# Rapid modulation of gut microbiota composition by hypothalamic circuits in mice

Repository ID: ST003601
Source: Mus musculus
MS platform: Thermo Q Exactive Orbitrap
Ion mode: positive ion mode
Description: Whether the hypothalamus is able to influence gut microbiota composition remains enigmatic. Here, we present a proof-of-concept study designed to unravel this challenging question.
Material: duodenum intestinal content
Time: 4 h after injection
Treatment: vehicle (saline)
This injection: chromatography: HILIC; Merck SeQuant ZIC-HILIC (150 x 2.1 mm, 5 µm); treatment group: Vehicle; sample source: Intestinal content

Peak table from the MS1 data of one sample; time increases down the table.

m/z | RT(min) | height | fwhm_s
407.2652 | 12.34 | 9.1e4 | 22
182.0304 | 12.34 | 8.0e4 | 71
149.0744 | 12.34 | 8.0e4 | 80
116.0672 | 12.34 | 7.8e4 | 70
181.0719 | 12.34 | 7.3e4 | 22
200.1031 | 12.34 | 7.1e4 | 35
155.0752 | 12.34 | 6.1e4 | 22
107.0491 | 12.34 | 5.6e4 | 26
172.1332 | 12.34 | 5.5e4 | 64
181.0971 | 12.34 | 5.2e4 | 93
210.1124 | 12.34 | 4.9e4 | 35
256.1753 | 12.34 | 4.7e4 | 77
72.0809 | 12.39 | 9.8e5 | 29
122.0964 | 12.39 | 8.0e5 | 93
88.0758 | 12.39 | 7.1e5 | 51
83.0578 | 12.39 | 5.0e5 | 35
319.1609 | 12.39 | 4.4e5 | 13
61.0399 | 12.39 | 4.1e5 | 159
437.1336 | 12.39 | 3.6e5 | 13
121.0649 | 12.39 | 3.5e5 | 22
90.0580 | 12.39 | 2.4e5 | 29
153.0659 | 12.39 | 1.8e5 | 131
114.0556 | 12.39 | 1.7e5 | 45
89.0709 | 12.39 | 1.5e5 | 42
425.2505 | 12.39 | 1.4e5 | 19
78.0460 | 12.39 | 1.3e5 | 118
98.0601 | 12.39 | 1.2e5 | 182
107.9670 | 12.39 | 1.2e5 | 29
90.0323 | 12.39 | 1.1e5 | 38
133.0991 | 12.39 | 9.6e4 | 19
348.3106 | 12.39 | 8.3e4 | 90
84.0664 | 12.39 | 7.1e4 | 48
136.0427 | 12.39 | 7.0e4 | 70
81.0252 | 12.39 | 6.9e4 | 58
502.4979 | 12.39 | 6.7e4 | 99
117.1023 | 12.39 | 6.7e4 | 86
97.0397 | 12.39 | 6.2e4 | 86
306.2788 | 12.39 | 5.5e4 | 42
171.1128 | 12.39 | 5.4e4 | 51
149.0597 | 12.39 | 5.3e4 | 86
